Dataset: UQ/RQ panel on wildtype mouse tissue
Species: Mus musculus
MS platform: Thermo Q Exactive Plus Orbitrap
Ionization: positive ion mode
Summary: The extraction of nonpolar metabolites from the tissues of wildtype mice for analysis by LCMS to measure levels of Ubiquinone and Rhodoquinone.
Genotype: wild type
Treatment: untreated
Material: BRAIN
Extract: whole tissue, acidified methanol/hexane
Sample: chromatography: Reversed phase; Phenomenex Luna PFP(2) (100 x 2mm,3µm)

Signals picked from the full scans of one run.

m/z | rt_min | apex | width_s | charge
903.594 | 10.90 | 2.9e4 | 1 | -
816.694 | 10.90 | 2.3e4 | 5 | -
866.482 | 10.90 | 2.1e4 | 2 | -
911.554 | 10.91 | 2.1e4 | 1 | 1
846.486 | 10.91 | 2.0e4 | 3 | -
850.492 | 10.91 | 4.0e4 | 12 | -
831.571 | 10.91 | 2.0e4 | 2 | -
891.453 | 10.92 | 3.9e4 | 9 | -
943.491 | 10.92 | 2.6e4 | 2 | -
795.564 | 10.92 | 2.8e4 | 16 | -
856.492 | 10.92 | 3.0e4 | 2 | -
890.445 | 10.93 | 5.8e4 | 3 | -
853.487 | 10.93 | 2.7e4 | 4 | -
903.595 | 10.93 | 2.6e4 | 1 | -
942.481 | 10.93 | 2.5e4 | 16 | -
821.581 | 10.93 | 2.3e4 | 3 | -
894.451 | 10.93 | 4.6e4 | 4 | -
819.600 | 10.93 | 3.5e4 | 3 | -
855.471 | 10.93 | 2.0e4 | 1 | -
844.470 | 10.93 | 2.6e4 | 1 | -
798.568 | 10.94 | 5.1e4 | 3 | -
902.595 | 10.94 | 4.9e4 | 3 | -
854.486 | 10.94 | 2.8e4 | 3 | -
718.549 | 10.94 | 5.3e4 | 17 | -
708.513 | 10.94 | 2.4e4 | 2 | -
857.503 | 10.94 | 2.1e4 | 1 | -
891.474 | 10.95 | 3.2e4 | 3 | -
903.572 | 10.95 | 2.2e4 | 3 | -
822.442 | 10.95 | 2.1e4 | 3 | -
878.574 | 10.95 | 5.6e4 | 20 | -
801.549 | 10.95 | 2.6e4 | 4 | -
908.517 | 10.96 | 2.4e4 | 16 | -
848.451 | 10.96 | 3.3e4 | 6 | -
942.487 | 10.96 | 2.4e4 | 2 | -
890.473 | 10.96 | 5.1e4 | 5 | -
849.469 | 10.96 | 3.1e4 | 2 | -
898.472 | 10.96 | 2.3e4 | 3 | -
940.482 | 10.96 | 2.1e4 | 2 | -
845.483 | 10.96 | 2.0e4 | 3 | -
945.472 | 10.96 | 2.0e4 | 1 | -
851.484 | 10.96 | 2.8e4 | 8 | -
844.464 | 10.96 | 2.4e4 | 2 | -
789.029 | 10.96 | 2.2e4 | 1 | -
830.463 | 10.97 | 4.0e4 | 5 | -
912.553 | 10.97 | 2.0e4 | 3 | -
827.485 | 10.97 | 2.2e4 | 1 | -
804.450 | 10.97 | 5.5e4 | 5 | -
895.459 | 10.97 | 4.4e4 | 9 | -
856.488 | 10.97 | 3.8e4 | 20 | 1
822.461 | 10.97 | 2.5e4 | 4 | -
941.481 | 10.97 | 3.2e4 | 17 | -
910.536 | 10.97 | 2.8e4 | 3 | -
868.470 | 10.97 | 2.4e4 | 3 | -
850.482 | 10.98 | 4.1e4 | 4 | -
846.462 | 10.98 | 3.9e4 | 4 | -
824.462 | 10.98 | 2.8e4 | 12 | -
804.051 | 10.98 | 2.0e4 | 4 | -
915.452 | 10.98 | 2.0e4 | 3 | -
901.495 | 10.98 | 1.9e4 | 2 | -
943.486 | 10.98 | 4.5e4 | 9 | 1
805.427 | 10.98 | 4.3e4 | 2 | -
883.512 | 10.98 | 3.3e4 | 2 | -
819.594 | 10.98 | 2.8e4 | 2 | -
915.429 | 10.98 | 2.5e4 | 2 | -
821.596 | 10.98 | 2.2e4 | 2 | -
852.482 | 10.98 | 4.4e4 | 2 | -
799.550 | 10.98 | 2.5e4 | 3 | -
806.456 | 10.99 | 5.8e4 | 5 | 1
773.601 | 10.99 | 5.6e4 | 3 | -
780.459 | 10.99 | 3.7e4 | 5 | -
939.452 | 10.99 | 2.0e4 | 1 | -
896.465 | 10.99 | 3.2e4 | 5 | -
781.460 | 10.99 | 3.1e4 | 7 | -
897.487 | 10.99 | 2.4e4 | 10 | -
942.478 | 10.99 | 2.8e4 | 10 | -
898.486 | 10.99 | 2.5e4 | 7 | -
805.449 | 11.00 | 3.5e4 | 2 | -
912.535 | 11.00 | 2.7e4 | 2 | -
845.463 | 11.00 | 2.3e4 | 2 | -
931.510 | 11.00 | 2.1e4 | 2 | -
939.465 | 11.00 | 1.9e4 | 5 | -
831.470 | 11.00 | 3.6e4 | 7 | -
805.427 | 11.00 | 3.6e4 | 3 | -
889.580 | 11.00 | 3.5e4 | 4 | -
829.553 | 11.00 | 2.7e4 | 2 | -
931.496 | 11.00 | 2.1e4 | 6 | -
815.696 | 11.00 | 6.6e4 | 4 | -
852.474 | 11.00 | 4.4e4 | 3 | -
854.463 | 11.00 | 4.1e4 | 7 | -
910.547 | 11.00 | 3.0e4 | 1 | 1
760.215 | 11.00 | 2.2e4 | 3 | -
853.474 | 11.01 | 4.8e4 | 11 | -
799.542 | 11.01 | 3.1e4 | 3 | -
819.584 | 11.01 | 2.6e4 | 2 | -
800.528 | 11.01 | 2.4e4 | 3 | -
916.456 | 11.01 | 2.3e4 | 8 | -
866.481 | 11.01 | 2.0e4 | 1 | -
773.582 | 11.01 | 5.3e4 | 4 | -
865.514 | 11.01 | 3.6e4 | 10 | -
822.616 | 11.01 | 2.6e4 | 1 | -
896.478 | 11.01 | 2.3e4 | 11 | -
855.493 | 11.01 | 2.2e4 | 2 | -
847.464 | 11.02 | 3.0e4 | 5 | -
846.453 | 11.02 | 2.7e4 | 1 | -
800.543 | 11.02 | 2.4e4 | 1 | -
813.035 | 11.02 | 2.0e4 | 10 | -
870.471 | 11.02 | 2.0e4 | 6 | -
771.520 | 11.02 | 4.0e4 | 8 | -
819.603 | 11.02 | 2.7e4 | 3 | -
906.604 | 11.02 | 2.3e4 | 4 | -
877.558 | 11.02 | 2.9e4 | 4 | -
745.570 | 11.02 | 2.8e4 | 1 | -
852.488 | 11.03 | 3.4e4 | 1 | -
789.032 | 11.03 | 2.0e4 | 11 | 1
849.469 | 11.03 | 2.4e4 | 1 | -
879.564 | 11.03 | 2.3e4 | 2 | -
911.544 | 11.04 | 2.2e4 | 7 | -
869.472 | 11.04 | 2.1e4 | 3 | -
902.567 | 11.04 | 3.5e4 | 2 | -
708.512 | 11.04 | 2.4e4 | 2 | -
907.523 | 11.04 | 2.3e4 | 12 | -
760.215 | 11.04 | 2.1e4 | 7 | -
854.485 | 11.05 | 3.1e4 | 3 | -
829.572 | 11.05 | 3.1e4 | 3 | -
800.530 | 11.05 | 2.7e4 | 1 | -
891.475 | 11.06 | 2.7e4 | 2 | -
761.302 | 11.06 | 2.2e4 | 6 | -
852.489 | 11.06 | 3.4e4 | 1 | -
866.503 | 11.06 | 2.2e4 | 1 | -
771.499 | 11.06 | 3.8e4 | 2 | -
819.589 | 11.06 | 3.3e4 | 1 | -
821.588 | 11.06 | 2.6e4 | 2 | -
822.591 | 11.06 | 2.4e4 | 2 | -
855.486 | 11.07 | 2.0e4 | 2 | -
850.489 | 11.07 | 3.8e4 | 5 | -
829.547 | 11.07 | 2.2e4 | 1 | -
847.486 | 11.08 | 2.3e4 | 4 | -
800.538 | 11.08 | 3.2e4 | 1 | -
890.472 | 11.08 | 4.1e4 | 1 | -
900.543 | 11.08 | 2.1e4 | 3 | -
798.555 | 11.09 | 5.8e4 | 3 | -
773.578 | 11.09 | 5.3e4 | 2 | -
771.523 | 11.09 | 3.9e4 | 1 | -
819.602 | 11.09 | 3.0e4 | 2 | -
816.556 | 11.10 | 4.1e4 | 7 | -
850.549 | 11.10 | 2.8e4 | 1 | -
852.493 | 11.10 | 2.7e4 | 3 | -
831.564 | 11.10 | 2.5e4 | 4 | -
906.603 | 11.10 | 2.2e4 | 3 | -
829.567 | 11.10 | 3.2e4 | 3 | -
902.595 | 11.10 | 4.9e4 | 9 | -
883.518 | 11.10 | 3.7e4 | 23 | -
836.215 | 11.10 | 2.0e4 | 2 | -
942.484 | 11.11 | 2.5e4 | 11 | -
830.585 | 11.11 | 5.2e4 | 7 | 1
800.538 | 11.11 | 3.1e4 | 2 | -
911.560 | 11.11 | 2.4e4 | 1 | -
773.550 | 11.11 | 5.5e4 | 3 | -
853.471 | 11.11 | 3.4e4 | 2 | -
850.480 | 11.12 | 3.1e4 | 2 | -
607.497 | 11.12 | 3.1e4 | 2 | -
822.612 | 11.12 | 2.9e4 | 2 | 1
925.509 | 11.12 | 2.9e4 | 10 | -
836.416 | 11.12 | 2.4e4 | 2 | -
857.508 | 11.12 | 2.1e4 | 3 | -
821.589 | 11.12 | 2.5e4 | 3 | -
799.551 | 11.12 | 2.9e4 | 5 | -
821.576 | 11.13 | 2.4e4 | 2 | -
926.518 | 11.13 | 2.3e4 | 5 | 1
852.484 | 11.13 | 3.0e4 | 3 | 1
873.561 | 11.13 | 2.0e4 | 3 | -
910.550 | 11.13 | 3.4e4 | 15 | -
900.541 | 11.13 | 2.1e4 | 1 | -
803.572 | 11.14 | 2.7e4 | 10 | -
866.491 | 11.14 | 2.3e4 | 5 | -
844.538 | 11.14 | 5.6e4 | 11 | -
708.506 | 11.14 | 2.1e4 | 2 | -
872.560 | 11.15 | 2.7e4 | 7 | -
816.553 | 11.15 | 4.1e4 | 13 | -
845.554 | 11.15 | 3.2e4 | 7 | -
829.557 | 11.15 | 3.4e4 | 6 | -
903.570 | 11.16 | 2.8e4 | 10 | -
906.601 | 11.16 | 2.6e4 | 8 | -
814.520 | 11.16 | 2.0e4 | 1 | -
818.581 | 11.16 | 7.0e4 | 1 | -
815.687 | 11.16 | 5.9e4 | 2 | -
775.038 | 11.16 | 2.2e4 | 7 | -
878.575 | 11.16 | 6.5e4 | 26 | -
771.522 | 11.17 | 3.0e4 | 2 | -
803.563 | 11.17 | 2.8e4 | 1 | -
607.510 | 11.17 | 2.5e4 | 11 | -
708.516 | 11.17 | 1.9e4 | 1 | -
877.562 | 11.17 | 3.3e4 | 11 | -
818.575 | 11.18 | 6.8e4 | 1 | -
854.568 | 11.18 | 2.6e4 | 7 | -
799.551 | 11.18 | 2.5e4 | 1 | -
815.696 | 11.18 | 6.6e4 | 15 | -
836.218 | 11.18 | 2.0e4 | 2 | -
800.543 | 11.18 | 3.1e4 | 4 | -
908.527 | 11.18 | 2.5e4 | 5 | -
